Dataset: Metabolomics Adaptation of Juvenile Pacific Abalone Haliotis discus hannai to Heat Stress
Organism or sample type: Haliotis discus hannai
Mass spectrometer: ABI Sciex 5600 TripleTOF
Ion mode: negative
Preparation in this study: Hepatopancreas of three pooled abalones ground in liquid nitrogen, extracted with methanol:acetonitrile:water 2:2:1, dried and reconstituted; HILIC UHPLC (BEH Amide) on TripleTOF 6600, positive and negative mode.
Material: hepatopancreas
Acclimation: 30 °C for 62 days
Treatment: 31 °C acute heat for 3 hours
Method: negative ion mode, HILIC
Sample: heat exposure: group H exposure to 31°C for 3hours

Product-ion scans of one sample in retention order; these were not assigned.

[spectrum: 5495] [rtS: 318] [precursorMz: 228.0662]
42.001 (500) 59.010 (500) 61.990 (428) 74.022 (428) 79.953 (500)
82.071 (428) 83.048 (428) 85.051 (428) 91.030 (428) 97.040 (428)
98.006 (428) 99.003 (428) 99.923 (428) 101.072 (428) 108.030 (428)
114.051 (1000) 123.007 (428) 124.016 (500) 127.083 (428) 138.025 (1000)
141.018 (428) 167.142 (500) 168.107 (428) 186.027 (428) 192.139 (428)
210.041 (428)

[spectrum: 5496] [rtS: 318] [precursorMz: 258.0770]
40.020 (333) 42.001 (333) 53.044 (286) 74.025 (667) 79.958 (667)
80.963 (286) 83.051 (667) 84.051 (667) 98.003 (333) 100.041 (286)
101.081 (333) 105.034 (286) 106.978 (286) 108.048 (333) 113.042 (286)
114.108 (286) 116.027 (286) 117.074 (286) 124.010 (1000) 125.072 (286)
127.052 (286) 130.084 (667) 131.084 (667) 143.051 (286) 150.025 (333)
151.996 (286) 153.051 (286) 168.028 (333) 172.010 (286) 179.949 (333)
186.040 (286) 196.145 (333) 197.946 (286) 210.937 (286) 214.046 (286)
240.167 (286)

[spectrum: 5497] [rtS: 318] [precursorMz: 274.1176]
59.014 (353) 60.021 (177) 61.990 (353) 65.903 (151) 71.020 (151)
74.022 (151) 77.010 (151) 80.986 (151) 82.043 (151) 83.049 (177)
84.048 (151) 85.026 (151) 86.030 (151) 95.030 (151) 98.024 (353)
101.024 (151) 107.029 (151) 109.040 (151) 115.050 (177) 124.015 (177)
127.053 (529) 137.010 (151) 140.085 (529) 141.064 (353) 143.083 (353)
145.063 (1000) 150.018 (177) 154.083 (151) 158.088 (529) 166.058 (151)
167.053 (151) 170.156 (151) 175.024 (151) 182.094 (177) 200.107 (353)
212.149 (353)

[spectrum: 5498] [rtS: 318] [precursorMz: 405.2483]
59.015 (667) 61.985 (1000) 73.028 (286) 78.923 (286) 79.952 (333)
87.003 (333) 119.017 (286) 120.010 (286) 124.008 (333) 127.049 (286)
129.033 (333) 130.015 (286) 135.012 (286) 140.073 (286) 141.018 (1000)
141.148 (286) 142.027 (286) 144.063 (286) 145.068 (286) 154.040 (333)
181.060 (333) 225.025 (333) 240.969 (333) 243.147 (286) 249.086 (286)
251.059 (286) 251.989 (286) 253.051 (286) 258.969 (286) 263.159 (286)
264.963 (333) 268.960 (286) 273.164 (286) 283.172 (333) 283.995 (286)
299.121 (286)

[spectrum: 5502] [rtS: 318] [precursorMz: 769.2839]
61.988 (500) 124.000 (500) 126.026 (428) 141.016 (500) 238.026 (428)
266.165 (428) 280.007 (428) 285.083 (428) 316.026 (500) 327.229 (428)
374.015 (428) 389.994 (428) 397.207 (428) 436.078 (428) 468.339 (428)
469.045 (428) 469.973 (428) 494.212 (428) 516.159 (428) 530.242 (428)
543.009 (428) 545.035 (428) 598.802 (428) 606.239 (428) 610.256 (428)
611.902 (428) 641.124 (428) 644.294 (500) 682.352 (428) 697.289 (428)
724.891 (428) 725.250 (428) 726.091 (428) 726.284 (428) 729.245 (500)
766.808 (1000)

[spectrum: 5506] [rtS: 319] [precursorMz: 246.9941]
41.005 (286) 59.015 (1000) 60.996 (286) 65.043 (286) 72.010 (286)
72.995 (333) 77.963 (286) 79.980 (333) 83.013 (286) 84.008 (286)
86.001 (286) 87.007 (667) 95.020 (286) 96.021 (286) 99.005 (286)
99.921 (286) 123.045 (333) 124.013 (286) 126.027 (286) 135.033 (286)
140.938 (286) 174.038 (333) 186.032 (667)

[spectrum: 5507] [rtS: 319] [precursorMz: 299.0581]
59.011 (1000) 61.994 (667) 68.990 (286) 73.029 (333) 74.026 (286)
74.989 (286) 79.952 (286) 83.053 (333) 86.062 (286) 89.030 (286)
91.022 (286) 97.853 (286) 98.031 (286) 98.947 (286) 101.031 (286)
102.052 (286) 115.050 (286) 116.074 (286) 118.999 (286) 124.005 (286)
125.013 (286) 135.035 (286) 141.003 (286) 143.026 (286) 151.011 (286)
153.042 (286) 166.025 (286) 173.012 (667) 174.914 (286) 183.075 (333)
198.892 (333) 201.028 (667) 223.026 (1000) 239.127 (333) 255.025 (333)
282.990 (333)

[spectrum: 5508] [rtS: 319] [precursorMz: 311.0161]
59.017 (500) 60.019 (429) 61.989 (500) 72.992 (429) 83.016 (429)
88.013 (429) 95.031 (429) 96.968 (429) 98.028 (429) 99.007 (429)
103.040 (429) 113.040 (429) 114.054 (429) 123.974 (429) 124.996 (429)
126.013 (429) 129.016 (429) 131.030 (429) 138.065 (429) 143.081 (429)
144.039 (429) 145.075 (429) 147.018 (429) 160.040 (429) 160.933 (429)
169.028 (429) 183.012 (500) 184.025 (429) 188.940 (429) 189.123 (429)
190.021 (429) 195.160 (429) 204.916 (429) 205.113 (429) 223.026 (500)
231.030 (1000)

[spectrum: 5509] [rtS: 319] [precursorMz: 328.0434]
61.986 (281) 68.017 (120) 79.955 (141) 80.966 (281) 83.055 (141)
96.954 (120) 103.001 (120) 114.024 (120) 115.006 (120) 116.925 (120)
119.034 (120) 121.045 (141) 121.987 (120) 124.007 (806) 126.018 (120)
130.087 (281) 131.086 (141) 133.987 (120) 134.966 (120) 135.982 (120)
139.079 (120) 143.085 (120) 150.041 (120) 153.063 (120) 156.056 (120)
157.026 (120) 171.000 (120) 176.005 (562) 181.022 (120) 183.033 (120)
187.092 (120) 189.013 (120) 203.016 (1000) 231.045 (421) 310.998 (281)
311.171 (141)

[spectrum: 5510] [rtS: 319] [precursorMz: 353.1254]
41.005 (428) 59.010 (500) 61.016 (428) 61.994 (500) 66.013 (428)
68.013 (428) 72.995 (428) 80.916 (428) 83.013 (428) 95.955 (428)
96.961 (428) 103.037 (1000) 111.008 (428) 112.075 (428) 113.019 (428)
114.052 (428) 122.973 (428) 124.013 (500) 125.032 (428) 126.901 (500)
129.057 (428) 152.041 (500) 154.026 (500) 189.040 (500) 191.063 (500)
193.069 (428) 194.105 (428) 195.129 (428) 200.045 (500) 203.008 (500)
212.122 (428) 219.078 (428) 223.161 (428) 235.089 (428) 241.163 (428)
263.083 (500)

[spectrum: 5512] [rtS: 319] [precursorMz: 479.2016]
44.998 (428) 59.012 (428) 61.990 (500) 80.920 (500) 81.023 (428)
94.983 (428) 96.006 (428) 99.007 (428) 109.016 (428) 110.985 (428)
124.011 (1000) 134.987 (428) 135.998 (428) 146.065 (500) 201.024 (1000)
216.990 (500) 239.079 (500) 248.075 (428) 251.104 (500) 254.081 (428)
257.051 (428) 260.135 (428) 271.131 (428) 272.976 (428) 287.099 (428)
293.165 (428) 301.068 (500) 302.991 (428) 311.174 (428) 317.064 (500)
317.986 (428) 331.096 (1000) 332.766 (428) 336.955 (428) 353.212 (428)
461.144 (500)

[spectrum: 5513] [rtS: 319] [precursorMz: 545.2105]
61.988 (1000) 73.034 (214) 79.951 (214) 89.028 (214) 106.039 (214)
124.005 (500) 126.004 (214) 141.018 (214) 145.050 (214) 154.043 (214)
159.001 (214) 168.988 (214) 178.037 (214) 189.040 (250) 201.018 (214)
203.096 (214) 205.091 (250) 215.135 (214) 229.139 (214) 231.122 (214)
327.152 (214) 328.223 (214) 342.989 (214) 348.907 (250) 365.141 (214)
369.074 (214) 369.193 (214) 372.142 (214) 391.984 (214) 399.128 (214)
400.212 (214) 479.158 (250) 483.230 (250) 497.275 (500) 501.238 (250)
545.215 (250)

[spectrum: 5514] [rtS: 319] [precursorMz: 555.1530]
61.992 (500) 72.993 (428) 80.915 (428) 85.029 (428) 89.023 (428)
92.022 (500) 99.006 (500) 114.947 (428) 124.010 (500) 135.032 (1000)
141.011 (428) 142.049 (500) 145.051 (500) 156.991 (428) 161.022 (500)
171.038 (428) 175.076 (428) 178.892 (428) 185.091 (500) 205.087 (500)
214.063 (500) 215.104 (500) 297.143 (500) 356.402 (428) 359.105 (428)
377.068 (428) 390.936 (428) 392.872 (428) 398.255 (428) 409.202 (428)
410.998 (1000) 419.063 (500) 467.184 (500) 485.292 (500) 495.215 (500)
511.273 (500)

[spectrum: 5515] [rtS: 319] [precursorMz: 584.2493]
61.986 (429) 78.916 (429) 83.013 (429) 85.029 (429) 89.027 (1000)
89.946 (429) 109.027 (429) 114.022 (429) 119.036 (429) 132.061 (429)
139.987 (429) 142.043 (429) 145.063 (429) 189.038 (429) 201.072 (429)
202.068 (500) 214.073 (1000) 292.085 (500) 325.979 (429) 334.262 (429)
335.082 (429) 336.728 (429) 341.980 (429) 381.137 (429) 385.241 (429)
387.957 (500) 392.120 (429) 404.101 (429) 405.139 (429) 438.156 (1000)
439.230 (500) 443.049 (429) 460.203 (429) 463.241 (429) 470.232 (429)
566.227 (500)

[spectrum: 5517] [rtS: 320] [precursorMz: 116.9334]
60.995 (600) 72.966 (171) 75.015 (171) 77.917 (171) 99.923 (1000)

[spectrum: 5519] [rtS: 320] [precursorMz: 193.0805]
44.996 (1000) 57.976 (857) 59.011 (1000) 67.018 (857) 71.015 (1000)
72.991 (857) 75.005 (857) 76.970 (1000) 78.958 (1000) 81.034 (857)
83.009 (857) 85.033 (1000) 94.983 (857) 103.001 (857) 104.035 (857)
107.035 (857) 109.033 (1000) 110.998 (857) 113.027 (857) 115.921 (1000)
121.028 (857) 174.901 (857)

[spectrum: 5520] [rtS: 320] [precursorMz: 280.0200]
79.956 (206) 80.966 (51) 98.013 (51) 110.999 (51) 122.074 (51)
124.011 (51) 126.021 (102) 129.051 (102) 139.032 (51) 154.045 (76)
156.063 (286) 166.061 (272) 183.020 (76) 200.051 (1000)

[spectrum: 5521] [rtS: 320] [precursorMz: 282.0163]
59.021 (286) 61.990 (286) 74.027 (286) 79.957 (667) 80.962 (286)
81.954 (333) 82.998 (333) 96.978 (286) 97.975 (333) 99.876 (286)
100.021 (333) 101.016 (286) 107.050 (286) 110.998 (286) 112.010 (286)
113.019 (333) 114.060 (286) 122.069 (333) 124.004 (333) 126.024 (667)
129.051 (333) 131.039 (286) 133.016 (286) 139.045 (286) 148.994 (286)
150.037 (667) 151.992 (286) 156.061 (667) 158.053 (667) 160.061 (286)
166.063 (1000) 167.086 (333) 171.081 (286) 200.053 (1000) 202.044 (1000)
210.119 (333)

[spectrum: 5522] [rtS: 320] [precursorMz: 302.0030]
59.016 (500) 61.990 (1000) 72.012 (428) 78.923 (428) 79.956 (500)
80.967 (1000) 87.044 (428) 108.045 (428) 111.001 (428) 112.006 (500)
124.004 (1000) 126.072 (500) 128.012 (428) 136.008 (500) 141.076 (428)
147.968 (500) 151.011 (428) 153.040 (1000) 154.050 (428) 155.093 (428)
160.111 (428) 173.042 (428) 175.026 (428) 176.020 (1000) 180.975 (428)
182.029 (428) 185.935 (428) 195.979 (428) 198.173 (428) 201.140 (500)
202.060 (428) 214.056 (500) 220.029 (500) 222.031 (500) 238.037 (1000)
242.153 (500)

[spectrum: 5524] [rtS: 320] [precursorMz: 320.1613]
55.026 (31) 61.989 (1000) 62.984 (31) 72.009 (31) 82.027 (31)
89.018 (31) 94.029 (144) 96.961 (31) 98.056 (31) 100.046 (36)
101.936 (31) 103.053 (31) 111.008 (31) 112.055 (31) 122.993 (31)
126.999 (36) 128.031 (36) 130.095 (36) 133.027 (31) 139.014 (31)
144.027 (31) 146.063 (31) 147.042 (31) 148.044 (31) 152.034 (31)
154.049 (31) 156.059 (36) 159.030 (31) 170.057 (72) 173.107 (31)
186.032 (31) 190.054 (31) 194.037 (31) 201.952 (31) 255.991 (36)
257.152 (72)

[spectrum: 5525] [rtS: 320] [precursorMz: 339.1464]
59.011 (106) 61.986 (211) 70.025 (90) 74.022 (211) 80.919 (90)
82.067 (90) 89.027 (211) 95.067 (90) 98.028 (90) 101.071 (106)
113.031 (106) 114.057 (106) 124.005 (106) 124.993 (106) 127.049 (106)
128.034 (106) 141.068 (106) 153.061 (211) 159.022 (211) 164.048 (106)
166.060 (106) 171.077 (1000) 174.996 (106) 180.066 (106) 198.086 (106)
203.110 (90) 205.154 (90) 211.079 (90) 216.996 (90) 221.089 (90)
222.014 (90) 224.067 (106) 257.141 (106) 260.898 (106) 264.092 (211)
279.140 (106)

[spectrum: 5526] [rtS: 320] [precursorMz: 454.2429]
41.998 (286) 59.011 (333) 61.985 (333) 69.037 (286) 80.928 (286)
98.021 (286) 99.014 (286) 113.028 (286) 114.016 (333) 115.039 (286)
119.051 (286) 122.992 (333) 124.005 (333) 127.052 (286) 128.052 (286)
145.051 (286) 153.131 (286) 171.082 (286) 173.090 (286) 176.052 (333)
177.045 (286) 197.118 (1000) 224.067 (333) 229.146 (667) 239.116 (286)
242.081 (286) 244.136 (286) 266.083 (333) 267.168 (286) 271.124 (286)
296.134 (286) 307.195 (286) 310.178 (286) 312.991 (286) 320.134 (286)
436.275 (333)

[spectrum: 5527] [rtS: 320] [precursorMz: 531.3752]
61.986 (1000) 62.986 (43) 78.916 (303) 122.974 (171) 124.007 (43)
125.021 (37) 129.055 (43) 145.056 (37) 150.056 (37) 152.034 (43)
153.120 (37) 161.044 (37) 167.093 (37) 173.040 (37) 175.068 (37)
181.995 (37) 183.083 (43) 185.092 (37) 187.088 (37) 205.085 (43)
255.229 (37) 285.095 (37) 290.023 (37) 299.140 (37) 314.121 (37)
314.223 (37) 318.001 (37) 344.201 (37) 363.121 (43) 371.059 (37)
371.988 (37) 385.238 (37) 468.293 (43) 469.349 (43) 487.242 (43)
513.236 (43)

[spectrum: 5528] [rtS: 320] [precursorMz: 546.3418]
61.989 (406) 72.992 (70) 78.919 (70) 83.993 (70) 101.021 (70)
108.051 (70) 113.021 (70) 122.973 (81) 139.012 (70) 141.011 (70)
149.049 (70) 172.073 (70) 179.053 (162) 227.201 (81) 311.072 (81)
325.160 (81) 330.008 (70) 345.142 (70) 355.063 (70) 359.057 (70)
365.976 (81) 372.118 (70) 381.982 (70) 384.221 (70) 384.940 (70)
396.104 (162) 397.274 (70) 401.239 (70) 403.966 (70) 412.230 (70)
414.112 (70) 431.121 (70) 438.238 (70) 455.266 (70) 483.319 (1000)
486.160 (81)

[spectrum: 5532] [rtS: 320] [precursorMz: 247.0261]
59.012 (1000) 74.022 (333) 79.981 (286) 83.050 (286) 87.056 (286)
88.954 (286) 103.041 (286) 105.048 (286) 113.073 (286) 118.053 (286)
126.016 (286) 150.041 (286) 155.015 (286) 168.983 (286) 175.052 (286)
191.059 (286) 218.986 (286)

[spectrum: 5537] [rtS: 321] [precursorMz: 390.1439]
59.016 (250) 61.985 (1000) 62.985 (214) 79.961 (214) 80.963 (214)
83.057 (214) 86.022 (214) 96.024 (214) 99.006 (214) 104.041 (214)
115.041 (214) 124.000 (250) 125.024 (214) 126.046 (214) 136.054 (214)
149.034 (214) 150.010 (214) 152.035 (214) 154.987 (214) 178.052 (214)
204.070 (214) 207.052 (214) 213.091 (214) 224.069 (214) 225.010 (214)
226.190 (214) 229.086 (214) 239.018 (214) 260.038 (214) 275.114 (214)
275.886 (214) 283.863 (214) 289.093 (214) 295.146 (214) 327.231 (250)
385.125 (500)

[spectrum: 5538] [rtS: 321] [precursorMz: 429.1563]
59.017 (120) 61.989 (1000) 65.043 (52) 66.011 (52) 78.959 (52)
96.006 (52) 97.028 (52) 106.984 (52) 115.865 (52) 118.996 (52)
124.004 (52) 171.003 (60) 182.973 (60) 200.047 (60) 242.183 (60)
250.163 (52) 260.870 (60) 264.039 (52) 264.912 (52) 273.848 (52)
277.132 (52) 284.102 (52) 286.971 (52) 292.977 (52) 295.064 (52)
304.953 (52) 309.053 (52) 313.177 (52) 314.205 (60) 328.200 (52)
333.230 (240) 334.216 (60) 336.885 (52) 341.170 (52) 351.252 (240)
369.244 (240)

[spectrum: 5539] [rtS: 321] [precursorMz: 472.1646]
61.990 (1000) 63.993 (286) 87.009 (286) 89.019 (286) 95.988 (286)
100.948 (286) 124.002 (286) 125.123 (286) 129.051 (286) 130.010 (286)
131.093 (286) 147.079 (286) 152.042 (286) 154.047 (286) 179.059 (286)
187.055 (286) 194.082 (286) 202.968 (286) 205.015 (333) 214.071 (333)
257.152 (333) 307.116 (286) 313.155 (286) 325.069 (286) 326.116 (286)
326.223 (286) 333.232 (286) 336.112 (286) 341.149 (333) 342.251 (333)
344.965 (286) 351.229 (667) 369.209 (333) 371.205 (286) 372.262 (286)
428.258 (667)

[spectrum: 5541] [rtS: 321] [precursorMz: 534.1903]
61.988 (667) 80.919 (667) 96.953 (286) 104.074 (286) 107.054 (286)
116.027 (286) 124.007 (1000) 126.004 (286) 137.008 (286) 146.048 (286)
168.999 (286) 185.133 (286) 190.013 (286) 205.093 (667) 215.096 (333)
236.073 (286) 254.088 (286) 273.053 (286) 310.067 (286) 322.106 (286)
322.972 (286) 325.155 (286) 330.892 (286) 335.185 (286) 335.996 (286)
336.158 (286) 340.202 (286) 354.245 (286) 369.960 (286) 370.233 (333)
374.031 (286) 382.125 (286) 387.171 (286) 391.998 (286) 401.264 (286)
405.325 (286)

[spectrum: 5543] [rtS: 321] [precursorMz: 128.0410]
66.002 (1000)

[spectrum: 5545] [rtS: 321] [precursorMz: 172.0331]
40.009 (286) 41.014 (667) 42.001 (333) 44.996 (286) 50.001 (286)
55.017 (286) 59.014 (333) 65.998 (333) 68.016 (333) 70.031 (286)
74.022 (286) 82.027 (286) 83.064 (1000) 85.028 (286) 86.061 (333)
87.018 (286) 101.026 (333) 105.034 (286) 110.027 (286) 112.041 (286)

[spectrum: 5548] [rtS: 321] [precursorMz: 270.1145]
61.986 (1000) 71.010 (333) 75.017 (333) 79.953 (333) 80.967 (286)
83.048 (286) 87.047 (286) 100.036 (286) 101.024 (286) 106.978 (286)
108.081 (286) 110.069 (286) 113.013 (286) 115.072 (286) 120.002 (286)
122.976 (286) 151.855 (286) 152.035 (1000) 163.976 (286) 167.062 (286)
168.056 (286) 181.037 (286) 186.111 (286) 192.018 (286) 200.023 (286)
207.046 (286) 218.078 (286) 223.987 (286) 224.176 (286)

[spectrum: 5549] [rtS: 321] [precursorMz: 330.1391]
61.991 (43) 79.957 (65) 152.035 (1000) 252.165 (43)

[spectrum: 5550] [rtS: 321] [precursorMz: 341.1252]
42.000 (500) 59.016 (1000) 61.988 (500) 71.010 (428) 72.016 (428)
80.916 (428) 83.048 (500) 85.030 (1000) 98.031 (428) 99.016 (428)
103.053 (500) 109.067 (428) 112.014 (428) 112.992 (500) 116.074 (428)
117.019 (428) 126.008 (1000) 140.005 (500) 152.042 (1000) 187.034 (428)
195.121 (500) 197.033 (428) 209.124 (428) 210.033 (428) 211.139 (500)
218.008 (428) 220.077 (428) 224.167 (428) 235.177 (428) 242.188 (428)
243.133 (428) 249.055 (428) 252.153 (500) 256.141 (428) 257.159 (428)
281.248 (500)

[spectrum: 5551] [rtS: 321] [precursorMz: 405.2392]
59.015 (500) 61.990 (750) 109.082 (214) 113.039 (214) 114.057 (214)
114.998 (214) 124.002 (214) 126.054 (214) 127.049 (214) 129.027 (214)
137.033 (214) 139.085 (214) 141.021 (214) 144.113 (214) 158.964 (500)
165.069 (500) 193.092 (1000) 205.071 (250) 224.974 (214) 230.019 (214)
233.021 (214) 240.156 (214) 241.001 (214) 253.083 (214) 262.885 (214)
264.958 (214) 269.004 (214) 269.135 (214) 271.031 (214) 273.141 (214)
281.062 (214) 290.109 (214) 295.163 (214) 324.185 (250) 342.196 (250)
387.121 (250)

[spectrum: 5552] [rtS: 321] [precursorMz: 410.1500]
61.989 (333) 72.995 (286) 79.956 (286) 87.014 (286) 95.028 (286)
97.032 (286) 101.024 (286) 113.016 (333) 120.016 (286) 122.974 (286)
124.002 (286) 126.004 (286) 127.028 (286) 136.002 (333) 139.040 (286)
152.054 (286) 154.055 (333) 165.069 (333) 173.084 (286) 174.103 (286)
189.036 (667) 197.118 (286) 207.054 (667) 223.115 (286) 246.085 (333)
246.996 (286) 249.061 (333) 265.972 (286) 276.052 (286) 280.230 (286)
289.045 (286) 291.070 (1000) 296.838 (286) 302.040 (286) 303.992 (286)
311.089 (286)

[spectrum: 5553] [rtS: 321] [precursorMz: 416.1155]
59.018 (500) 61.988 (429) 78.960 (429) 85.031 (429) 89.024 (429)
97.029 (429) 105.032 (429) 123.979 (1000) 126.000 (429) 144.058 (429)
152.068 (500) 161.040 (500) 167.068 (429) 168.127 (429) 175.949 (429)
181.054 (429) 183.132 (429) 191.996 (500) 200.057 (429) 222.047 (500)
243.186 (429) 244.090 (429) 249.059 (429) 252.017 (429) 253.174 (429)
261.059 (429) 268.133 (429) 270.033 (429) 289.072 (429) 290.081 (429)
294.077 (429) 299.989 (429) 326.146 (500) 356.242 (500) 372.180 (1000)
398.190 (500)

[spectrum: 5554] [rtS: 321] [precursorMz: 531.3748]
61.988 (847) 78.918 (1000) 96.958 (117) 101.020 (117) 103.007 (117)
109.036 (117) 111.039 (117) 112.065 (117) 113.021 (117) 114.052 (117)
115.000 (117) 122.982 (274) 124.002 (137) 135.030 (274) 145.050 (137)
252.049 (117) 291.032 (117) 301.161 (117) 306.029 (117) 322.187 (117)
326.179 (117) 340.117 (117) 359.089 (117) 363.124 (117) 370.131 (117)
381.126 (117) 387.041 (117) 389.057 (117) 389.159 (117) 411.137 (137)
419.080 (137) 420.084 (137) 471.275 (137) 483.267 (274) 487.192 (137)
513.232 (137)

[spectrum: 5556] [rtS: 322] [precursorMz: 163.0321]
45.001 (428) 55.022 (428) 59.019 (500) 60.995 (428) 61.989 (428)
68.999 (500) 71.015 (500) 72.992 (1000) 74.971 (428) 81.036 (428)
83.014 (500) 91.020 (500) 93.018 (428)

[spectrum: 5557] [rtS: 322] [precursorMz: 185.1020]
42.001 (667) 57.038 (667) 57.974 (286) 59.011 (286) 60.994 (286)
68.048 (286) 69.017 (286) 72.050 (286) 72.996 (333) 82.977 (333)
88.039 (1000) 95.050 (286) 96.049 (286) 97.011 (286) 102.974 (333)
111.066 (286) 117.042 (286) 119.019 (286) 123.046 (286) 148.975 (286)
